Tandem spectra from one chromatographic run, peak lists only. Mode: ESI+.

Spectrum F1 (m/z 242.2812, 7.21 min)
242.2837 ... 100, 205.1230 ... 5, 200.2009 ... 5, 134.0660 ... 5
131.9983 ... 6

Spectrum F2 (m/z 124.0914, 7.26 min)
124.0865 ... 100, 124.0351 ... 4, 123.0923 ... 19

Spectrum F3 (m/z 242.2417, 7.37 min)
173.9959 ... 55, 85.1055 ... 100, 81.0762 ... 98

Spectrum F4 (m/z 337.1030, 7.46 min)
337.1048 ... 100, 332.2220 ... 3, 331.2191 ... 9, 319.1681 ... 4
316.8540 ... 4, 314.2081 ... 3, 313.2027 ... 11, 283.1311 ... 2
274.7895 ... 3, 271.2013 ... 4, 252.9579 ... 3, 235.1616 ... 2
193.0953 ... 2, 132.0010 ... 2

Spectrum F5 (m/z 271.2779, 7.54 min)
256.1528 ... 40, 249.1874 ... 100, 232.9726 ... 88, 225.1121 ... 40
85.1038 ... 58

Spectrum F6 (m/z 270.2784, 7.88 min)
270.2744 ... 100, 254.2417 ... 4, 246.8673 ... 5, 233.1438 ... 7
213.9876 ... 9, 201.1014 ... 5, 177.1722 ... 7, 165.0574 ... 4
149.1297 ... 4, 85.1037 ... 6

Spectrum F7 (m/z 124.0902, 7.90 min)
124.0865 ... 100, 116.9715 ... 5, 98.0980 ... 4, 83.0620 ... 3

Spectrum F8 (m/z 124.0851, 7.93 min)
124.0876 ... 100, 115.9614 ... 5, 100.9490 ... 3, 84.0463 ... 5
83.0619 ... 6

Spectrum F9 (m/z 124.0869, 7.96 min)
124.0864 ... 100, 84.0575 ... 5

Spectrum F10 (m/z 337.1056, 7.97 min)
335.2989 ... 70, 310.8901 ... 76, 309.9045 ... 59, 227.2319 ... 100
203.0534 ... 57, 173.0188 ... 73, 146.9943 ... 89, 128.9573 ... 76
83.0807 ... 62

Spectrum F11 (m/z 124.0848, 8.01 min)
124.0876 ... 100, 116.9723 ... 4, 78.0343 ... 3

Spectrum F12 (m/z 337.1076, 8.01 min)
337.1034 ... 100, 335.1230 ... 5, 326.8916 ... 6, 258.8265 ... 7
184.2008 ... 5, 184.0704 ... 5, 181.0787 ... 12, 170.9834 ... 5
149.1213 ... 8, 140.0742 ... 5, 139.1103 ... 6, 134.9987 ... 6
116.9753 ... 5, 80.9457 ... 13

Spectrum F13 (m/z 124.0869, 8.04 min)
124.0880 ... 100, 115.9670 ... 4

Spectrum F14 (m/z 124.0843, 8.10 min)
124.0867 ... 100, 116.9616 ... 2, 115.9622 ... 3

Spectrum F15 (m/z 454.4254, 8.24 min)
454.4202 ... 58, 452.3796 ... 14, 451.3801 ... 7, 437.4161 ... 14
436.4148 ... 100, 409.4286 ... 10, 282.2826 ... 6, 271.3146 ... 7
270.3115 ... 38, 242.8620 ... 7, 184.1348 ... 42, 166.1212 ... 18
138.1297 ... 12, 121.0983 ... 7

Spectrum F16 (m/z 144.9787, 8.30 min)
144.9814 ... 79, 135.9674 ... 5, 131.9584 ... 5, 121.9668 ... 100
121.9332 ... 5, 117.9797 ... 5, 116.9732 ... 15, 104.0507 ... 7

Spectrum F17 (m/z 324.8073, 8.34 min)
297.0759 ... 6, 291.2620 ... 5, 285.3004 ... 8, 284.2914 ... 100
284.2281 ... 4, 279.9069 ... 4, 256.8245 ... 6, 251.9070 ... 4
249.2533 ... 5, 238.8882 ... 6, 230.8837 ... 4, 90.9754 ... 9
89.0593 ... 4, 84.0787 ... 4

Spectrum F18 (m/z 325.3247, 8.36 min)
309.8311 ... 5, 286.3030 ... 8, 285.2937 ... 13, 284.9024 ... 5
284.2913 ... 100, 284.2418 ... 6, 281.8961 ... 6, 261.8913 ... 6
238.8687 ... 4, 228.8904 ... 4, 222.8510 ... 5, 215.8808 ... 4
208.9105 ... 4, 159.9624 ... 5

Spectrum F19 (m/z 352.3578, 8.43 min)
352.3537 ... 100, 331.9058 ... 9, 313.3345 ... 8, 310.9580 ... 12
310.3262 ... 7, 287.1572 ... 8, 278.2857 ... 8, 209.1853 ... 9
173.9013 ... 9, 158.9618 ... 12, 100.0767 ... 22, 95.0887 ... 8
90.9804 ... 8, 83.0784 ... 7

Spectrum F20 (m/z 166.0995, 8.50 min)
166.0960 ... 100, 148.0876 ... 7, 126.0642 ... 11, 125.0798 ... 19
125.0625 ... 14, 124.0872 ... 54, 123.0871 ... 8, 120.9639 ... 10
84.0476 ... 11, 80.9507 ... 5

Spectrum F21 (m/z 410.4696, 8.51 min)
410.4682 ... 100, 358.8687 ... 10, 340.9747 ... 12, 329.2645 ... 8
264.2706 ... 5, 241.1178 ... 5, 240.9056 ... 7, 167.0589 ... 5
165.0482 ... 8, 150.9752 ... 7, 124.0893 ... 9, 120.9946 ... 10
97.1090 ... 8, 80.9497 ... 8

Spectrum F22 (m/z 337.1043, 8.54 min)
335.2139 ... 50, 331.9897 ... 68, 321.3131 ... 66, 312.8799 ... 43
303.3141 ... 52, 298.9705 ... 48, 249.1435 ... 55, 190.9051 ... 100
184.8805 ... 43, 184.1683 ... 52, 182.1580 ... 57, 152.0055 ... 61
95.0862 ... 45, 85.1056 ... 57

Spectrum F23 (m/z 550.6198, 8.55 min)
550.6280 ... 100, 548.3651 ... 7, 502.1077 ... 5, 388.7969 ... 4
384.7477 ... 4, 344.7869 ... 4, 302.2091 ... 6, 298.3478 ... 18
296.2567 ... 7, 245.0825 ... 4, 185.8878 ... 5, 165.1018 ... 6
90.9811 ... 4, 87.0435 ... 7

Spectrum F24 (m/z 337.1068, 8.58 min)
335.2034 ... 88, 335.1626 ... 59, 321.3284 ... 56, 288.8936 ... 59
237.1498 ... 50, 213.1008 ... 59, 200.9562 ... 63, 186.8769 ... 59
128.1046 ... 84, 97.1012 ... 100

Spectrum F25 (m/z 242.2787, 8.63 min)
242.2818 ... 100, 202.9983 ... 9, 184.8856 ... 22, 184.0866 ... 4
146.9784 ... 5

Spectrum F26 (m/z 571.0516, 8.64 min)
571.0531 ... 100, 568.5652 ... 16, 547.9585 ... 7, 529.0012 ... 8
528.0579 ... 8, 494.5420 ... 8, 404.9718 ... 9, 300.2864 ... 9
282.2827 ... 12, 226.9534 ... 9, 199.9906 ... 7, 184.8884 ... 19
157.1209 ... 7, 90.9813 ... 12

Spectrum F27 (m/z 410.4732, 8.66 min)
410.4713 ... 100, 408.2847 ... 10, 318.2838 ... 6, 278.2226 ... 9
272.9703 ... 10, 268.9921 ... 8, 254.9256 ... 7, 242.2786 ... 13
237.1558 ... 8, 234.9409 ... 7, 225.1905 ... 9, 186.2207 ... 8
184.8857 ... 15

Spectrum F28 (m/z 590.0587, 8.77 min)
590.0632 ... 25, 588.5569 ... 64, 588.4037 ... 12, 587.5517 ... 100
587.4405 ... 9, 424.7269 ... 12, 405.7323 ... 9, 352.7989 ... 10
325.8279 ... 9, 294.9285 ... 8, 284.8133 ... 11, 226.1200 ... 10
184.8884 ... 8, 115.0889 ... 8

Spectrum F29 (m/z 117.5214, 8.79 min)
94.9425 ... 33, 76.9352 ... 100, 74.9379 ... 31

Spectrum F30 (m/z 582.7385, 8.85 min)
579.7162 ... 43, 564.5620 ... 66, 448.8145 ... 56, 383.2313 ... 49
369.7999 ... 42, 360.2441 ... 44, 299.1373 ... 100, 284.8116 ... 54
267.1788 ... 51, 244.8387 ... 47, 215.1439 ... 47, 157.1111 ... 51
151.1398 ... 51, 119.9998 ... 43

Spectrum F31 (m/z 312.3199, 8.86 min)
312.3237 ... 100, 310.3049 ... 13, 307.7622 ... 12, 254.1324 ... 5
245.9115 ... 6, 218.7627 ... 10, 184.8868 ... 26, 168.1670 ... 6
164.1188 ... 6, 90.9790 ... 7

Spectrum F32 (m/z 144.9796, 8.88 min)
144.9803 ... 24, 131.9624 ... 11, 123.9653 ... 6, 121.9659 ... 100

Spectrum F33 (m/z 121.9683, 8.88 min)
122.0973 ... 65, 121.9629 ... 100, 121.0796 ... 28, 120.9699 ... 27

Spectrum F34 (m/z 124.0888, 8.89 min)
124.0866 ... 100, 118.8629 ... 1, 84.0651 ... 1, 83.0621 ... 1

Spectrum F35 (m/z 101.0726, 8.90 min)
101.0714 ... 100, 99.0082 ... 6, 98.0148 ... 11

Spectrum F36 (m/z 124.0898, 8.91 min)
124.0867 ... 100, 115.9652 ... 1, 97.0760 ... 1, 84.0596 ... 1
83.0627 ... 2

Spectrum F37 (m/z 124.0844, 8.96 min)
124.0870 ... 100, 122.0231 ... 1, 117.0349 ... 1, 116.9733 ... 1
107.0600 ... 1, 83.0639 ... 4, 82.0687 ... 2

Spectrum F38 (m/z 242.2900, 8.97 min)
212.0794 ... 29, 209.9001 ... 19, 199.0920 ... 31, 197.0832 ... 19
185.0664 ... 33, 184.8814 ... 26, 112.1190 ... 23, 107.9685 ... 100
85.1052 ... 24

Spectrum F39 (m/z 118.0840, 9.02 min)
118.0857 ... 100, 96.9497 ... 6, 76.9270 ... 6

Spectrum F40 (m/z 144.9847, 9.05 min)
131.9612 ... 11, 123.9644 ... 4, 121.9660 ... 100

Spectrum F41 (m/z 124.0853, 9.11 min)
124.0865 ... 100, 102.9554 ... 1

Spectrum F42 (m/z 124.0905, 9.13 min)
124.0869 ... 100, 115.9661 ... 2, 107.0610 ... 1, 83.0631 ... 1

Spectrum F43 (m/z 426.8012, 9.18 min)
425.1607 ... 14, 424.4884 ... 25, 390.3517 ... 7, 389.8045 ... 7
381.0363 ... 10, 377.2447 ... 7, 276.8952 ... 8, 252.0768 ... 7
226.9497 ... 11, 207.1918 ... 8, 192.8963 ... 8, 184.8766 ... 13
158.9628 ... 8, 90.9777 ... 100

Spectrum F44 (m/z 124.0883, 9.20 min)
124.0868 ... 100, 121.9700 ... 1, 114.8595 ... 1, 95.0686 ... 1

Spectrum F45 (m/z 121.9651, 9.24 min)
122.0961 ... 26, 122.0581 ... 18, 121.9646 ... 100, 120.9679 ... 9

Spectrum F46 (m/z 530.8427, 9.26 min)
489.0296 ... 6, 378.9740 ... 5, 362.9214 ... 9, 252.8779 ... 5
227.9525 ... 6, 226.9488 ... 100, 209.9087 ... 7, 191.9026 ... 7
190.8996 ... 8, 184.8839 ... 5, 158.9622 ... 24, 104.0090 ... 4
90.9795 ... 13, 80.9518 ... 6

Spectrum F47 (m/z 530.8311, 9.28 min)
519.8649 ... 6, 376.8699 ... 6, 361.9722 ... 10, 329.0106 ... 7
325.1679 ... 4, 316.9519 ... 4, 294.9333 ... 5, 227.9493 ... 6
226.9513 ... 100, 208.8286 ... 7, 190.8960 ... 12, 184.8855 ... 6
158.9618 ... 32, 90.9741 ... 5

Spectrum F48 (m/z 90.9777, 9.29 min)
88.0068 ... 100

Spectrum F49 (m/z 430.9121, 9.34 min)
429.3194 ... 20, 429.2871 ... 14, 347.3470 ... 7, 330.8263 ... 6
320.8622 ... 5, 260.9881 ... 6, 228.0952 ... 4, 226.9488 ... 100
208.9310 ... 5, 187.1055 ... 5, 184.8856 ... 20, 158.9573 ... 16
107.9688 ... 6, 90.9777 ... 38

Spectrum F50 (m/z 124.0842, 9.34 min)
124.0875 ... 100, 83.0619 ... 3, 82.0662 ... 1

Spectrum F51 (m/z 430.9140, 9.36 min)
429.3080 ... 38, 428.2976 ... 7, 413.2625 ... 8, 366.9412 ... 7
362.9187 ... 14, 243.9444 ... 5, 228.9595 ... 8, 226.9493 ... 100
190.8330 ... 6, 188.9583 ... 6, 184.8884 ... 19, 158.9630 ... 28
111.0992 ... 6, 90.9761 ... 36

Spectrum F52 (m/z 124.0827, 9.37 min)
83.0611 ... 100

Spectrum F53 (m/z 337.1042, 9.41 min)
337.1041 ... 100, 335.3068 ... 4, 335.1772 ... 9, 303.0880 ... 6
295.1058 ... 4, 266.9815 ... 7, 203.0226 ... 5, 201.0176 ... 6
200.9708 ... 4, 200.9500 ... 6, 169.0315 ... 5, 133.9835 ... 6
105.0423 ... 5, 90.9765 ... 3

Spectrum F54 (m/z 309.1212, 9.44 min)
307.1571 ... 56, 250.0817 ... 53, 226.1072 ... 91, 140.9744 ... 63
125.0221 ... 78, 101.0625 ... 56, 90.9775 ... 100

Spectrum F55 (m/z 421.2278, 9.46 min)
421.2289 ... 100, 419.1212 ... 8, 359.0185 ... 7, 350.9567 ... 8
321.1375 ... 9, 287.1653 ... 8, 263.1974 ... 7, 262.8914 ... 7
226.9487 ... 15, 216.9205 ... 14, 147.9910 ... 7, 135.0013 ... 8
90.9785 ... 8, 80.9511 ... 8

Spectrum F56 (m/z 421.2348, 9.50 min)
421.2310 ... 100, 355.1245 ... 7, 322.1462 ... 6, 321.1398 ... 10
302.1017 ... 11, 242.1751 ... 7, 226.9423 ... 6, 211.0887 ... 10
203.0433 ... 6, 175.0300 ... 7, 173.0614 ... 8, 157.0974 ... 8
85.0290 ... 9, 84.0817 ... 7

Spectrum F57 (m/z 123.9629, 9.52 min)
123.9626 ... 100, 115.9600 ... 19, 106.0677 ... 27, 84.0606 ... 31
83.0591 ... 64, 80.9350 ... 15

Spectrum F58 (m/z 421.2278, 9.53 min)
421.2304 ... 100, 352.7938 ... 8, 321.1410 ... 14, 314.1833 ... 6
284.8105 ... 9, 254.0575 ... 6, 232.9868 ... 6, 226.9459 ... 11
218.9187 ... 8, 216.9237 ... 10, 169.0126 ... 6, 146.9829 ... 9
90.9774 ... 13, 80.9494 ... 16

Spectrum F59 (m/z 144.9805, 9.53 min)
144.9815 ... 13, 131.9607 ... 12, 123.9642 ... 4, 122.9700 ... 4
121.9659 ... 100, 103.9557 ... 3

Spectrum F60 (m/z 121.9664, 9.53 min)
122.0966 ... 29, 121.9643 ... 100, 121.9212 ... 14

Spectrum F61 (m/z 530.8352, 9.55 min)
508.5212 ... 5, 484.3492 ... 5, 465.2464 ... 5, 394.1002 ... 4
362.9215 ... 7, 308.9931 ... 6, 252.8714 ... 6, 226.9501 ... 100
194.0395 ... 4, 190.9153 ... 6, 184.8837 ... 10, 159.9670 ... 8
158.9646 ... 23, 90.9769 ... 21

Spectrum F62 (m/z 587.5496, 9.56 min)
587.5527 ... 100, 584.7286 ... 12, 584.3878 ... 6, 584.0673 ... 7
583.8823 ... 5, 520.2598 ... 6, 517.9700 ... 6, 354.7957 ... 5
317.2015 ... 5, 312.9702 ... 5, 284.7670 ... 5, 282.9751 ... 5
226.9476 ... 8, 216.9190 ... 6

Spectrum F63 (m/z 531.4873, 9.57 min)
531.4852 ... 100, 498.0418 ... 5, 415.7776 ... 4, 388.3113 ... 5
360.2132 ... 4, 326.8654 ... 4, 294.9388 ... 5, 228.1934 ... 4
227.9502 ... 7, 226.9498 ... 67, 207.1318 ... 4, 200.9495 ... 6
158.9632 ... 23, 90.9785 ... 13

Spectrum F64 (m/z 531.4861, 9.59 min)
531.4863 ... 100, 396.9761 ... 2, 362.9236 ... 3, 352.8056 ... 2
227.9534 ... 4, 226.9494 ... 56, 226.9012 ... 2, 198.9549 ... 2
158.9633 ... 12, 90.9775 ... 10

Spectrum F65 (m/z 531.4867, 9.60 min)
531.4850 ... 100, 529.5475 ... 2, 529.4101 ... 5, 362.9293 ... 4
352.7977 ... 3, 256.9733 ... 2, 227.9438 ... 2, 227.2791 ... 2
226.9494 ... 76, 200.9526 ... 3, 192.9020 ... 3, 158.9634 ... 15
90.9772 ... 21

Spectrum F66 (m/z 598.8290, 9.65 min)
432.9997 ... 10, 430.9043 ... 24, 392.8933 ... 9, 362.9258 ... 52
352.8912 ... 9, 294.9381 ... 20, 226.9515 ... 100, 200.9487 ... 8
200.1207 ... 11, 172.9759 ... 9, 158.9630 ... 31, 131.9712 ... 13
117.0857 ... 8, 90.9779 ... 41

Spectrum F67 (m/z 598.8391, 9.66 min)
596.8633 ... 11, 554.9982 ... 7, 533.8002 ... 8, 514.8007 ... 7
465.1913 ... 8, 430.9054 ... 9, 362.9254 ... 34, 296.9405 ... 6
257.2692 ... 8, 226.9470 ... 100, 200.9481 ... 6, 158.9620 ... 23
87.9768 ... 7, 80.9456 ... 6

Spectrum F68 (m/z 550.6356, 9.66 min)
550.6295 ... 100, 437.4381 ... 3, 367.1765 ... 3, 346.2279 ... 3
299.3350 ... 3, 298.3488 ... 12, 282.2839 ... 4, 226.9468 ... 4
216.9202 ... 3, 170.0280 ... 3, 158.8433 ... 3, 107.9648 ... 3
90.9783 ... 9, 80.9514 ... 5

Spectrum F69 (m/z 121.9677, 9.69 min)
121.9661 ... 100, 111.7618 ... 12

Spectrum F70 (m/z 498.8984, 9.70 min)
496.9994 ... 6, 496.3366 ... 8, 382.9695 ... 6, 302.8401 ... 8
299.1050 ... 6, 294.9362 ... 12, 258.0358 ... 6, 226.9510 ... 100
199.0668 ... 8, 180.9070 ... 7, 160.9669 ... 6, 158.9640 ... 30
101.0699 ... 8, 90.9775 ... 37

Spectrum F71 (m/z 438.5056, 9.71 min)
368.9710 ... 57, 349.1331 ... 52, 312.1245 ... 63, 301.0065 ... 52
233.9117 ... 74, 232.0873 ... 48, 226.0567 ... 72, 217.0481 ... 52
215.0678 ... 65, 214.2553 ... 46, 200.9526 ... 54, 184.9825 ... 57
90.9795 ... 48, 80.9507 ... 100

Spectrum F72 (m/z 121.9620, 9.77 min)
121.9657 ... 100, 110.0177 ... 12, 108.9354 ... 7

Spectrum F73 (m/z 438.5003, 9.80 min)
438.5020 ... 100, 436.4209 ... 9, 394.2140 ... 8, 368.9971 ... 17
354.9735 ... 10, 322.8901 ... 8, 302.0049 ... 9, 295.1112 ... 10
269.1703 ... 10, 253.8810 ... 12, 252.1121 ... 8, 242.2731 ... 9
175.0403 ... 8, 155.9748 ... 11

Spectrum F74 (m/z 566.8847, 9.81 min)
546.5168 ... 7, 496.9089 ... 7, 430.9122 ... 45, 430.8594 ... 7
395.1844 ... 7, 362.9258 ... 30, 294.9353 ... 10, 282.2782 ... 10
270.9772 ... 10, 262.2536 ... 7, 226.9508 ... 100, 161.0229 ... 10
158.9635 ... 21, 90.9794 ... 31

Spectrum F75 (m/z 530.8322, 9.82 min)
419.9977 ... 3, 362.9265 ... 5, 336.9219 ... 3, 227.9533 ... 11
226.9486 ... 100, 226.9116 ... 5, 158.9648 ... 22, 90.9777 ... 17

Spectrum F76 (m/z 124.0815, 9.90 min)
83.0622 ... 100

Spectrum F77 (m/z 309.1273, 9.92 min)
309.1301 ... 100, 307.1373 ... 6, 262.8762 ... 5, 240.9712 ... 8
172.0851 ... 6, 153.1278 ... 6, 140.9712 ... 12, 111.1199 ... 7
107.9672 ... 6, 90.9699 ... 17

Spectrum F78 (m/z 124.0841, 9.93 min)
124.0868 ... 100, 121.9642 ... 1, 85.0656 ... 1, 83.0621 ... 2
81.0569 ... 1

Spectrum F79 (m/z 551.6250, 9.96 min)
551.6295 ... 100, 532.4926 ... 6, 491.0004 ... 5, 483.1520 ... 7
481.0483 ... 6, 344.2366 ... 5, 298.3455 ... 47, 283.2810 ... 7
276.1131 ... 7, 230.0519 ... 5, 200.9523 ... 5, 158.9629 ... 8
116.0960 ... 5, 107.9693 ... 7

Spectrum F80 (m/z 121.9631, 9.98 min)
122.0962 ... 22, 122.0726 ... 11, 121.9651 ... 100, 121.0751 ... 9

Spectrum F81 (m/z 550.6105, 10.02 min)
548.6304 ... 16, 548.4212 ... 15, 548.3168 ... 18, 501.9705 ... 15
402.9534 ... 18, 299.3494 ... 44, 298.3410 ... 100, 259.2419 ... 16
227.9555 ... 17, 226.9456 ... 18, 212.0330 ... 18, 132.9843 ... 14
117.9600 ... 16, 107.9636 ... 14

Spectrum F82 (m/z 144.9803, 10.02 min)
144.9810 ... 25, 131.9616 ... 10, 123.9628 ... 7, 121.9656 ... 100

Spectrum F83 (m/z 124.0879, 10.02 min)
124.0869 ... 100, 122.0840 ... 1, 107.0585 ... 1, 83.0626 ... 3

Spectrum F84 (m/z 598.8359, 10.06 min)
532.9651 ... 8, 529.0199 ... 7, 504.9179 ... 5, 430.9146 ... 5
430.8624 ... 5, 397.1145 ... 5, 362.9278 ... 15, 336.9217 ... 5
295.1947 ... 5, 294.9334 ... 23, 226.9497 ... 100, 184.8922 ... 5
158.9624 ... 24, 90.9784 ... 12

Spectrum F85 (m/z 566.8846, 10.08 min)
564.6464 ... 7, 508.3531 ... 8, 431.8685 ... 9, 430.9235 ... 36
364.9281 ... 13, 362.9221 ... 95, 294.9348 ... 19, 262.1187 ... 7
247.2374 ... 7, 242.2651 ... 7, 227.9499 ... 15, 226.9494 ... 100
158.9636 ... 50, 90.9756 ... 15

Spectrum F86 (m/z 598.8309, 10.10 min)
596.5963 ... 7, 596.3601 ... 8, 595.5099 ... 5, 530.0029 ... 5
430.9218 ... 14, 362.9213 ... 29, 312.3307 ... 6, 294.9393 ... 17
276.9657 ... 6, 226.9494 ... 100, 158.9625 ... 18, 129.9866 ... 7
128.9576 ... 6, 90.9787 ... 14

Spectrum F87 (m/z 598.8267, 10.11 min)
596.6033 ... 11, 596.3854 ... 8, 430.9089 ... 10, 409.0278 ... 7
362.9227 ... 31, 362.0681 ... 7, 327.8806 ... 7, 314.2775 ... 6
294.9388 ... 9, 227.9582 ... 7, 226.9509 ... 100, 184.8906 ... 6
158.9630 ... 22, 90.9789 ... 19

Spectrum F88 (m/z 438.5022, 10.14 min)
438.5034 ... 100, 412.3366 ... 9, 321.8529 ... 10, 306.9030 ... 4
304.9804 ... 7, 217.0454 ... 5, 216.9229 ... 5, 191.0179 ... 4
173.0186 ... 4, 165.0130 ... 4, 135.0018 ... 7, 123.0415 ... 5
90.9777 ... 18, 85.0985 ... 5

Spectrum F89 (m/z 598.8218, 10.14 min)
596.5973 ... 5, 596.3667 ... 4, 556.9982 ... 4, 449.0176 ... 6
430.9135 ... 17, 362.9215 ... 13, 294.9445 ... 8, 294.9178 ... 5
226.9486 ... 100, 226.7712 ... 4, 200.9496 ... 6, 158.9639 ... 16
90.9764 ... 17, 90.9605 ... 4

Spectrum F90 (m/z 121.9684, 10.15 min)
122.0983 ... 30, 122.0713 ... 4, 121.9653 ... 100

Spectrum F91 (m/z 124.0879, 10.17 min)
124.0870 ... 100, 107.0637 ... 1, 84.0825 ... 1, 83.0647 ... 3
81.0284 ... 1

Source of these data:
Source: Homo sapiens
MS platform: impact
Time: day 24
Material: feces
Clinical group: healthy
Extract: ethanol-water (9:1)
Method: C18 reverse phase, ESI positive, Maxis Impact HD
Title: Malawi Legume Study
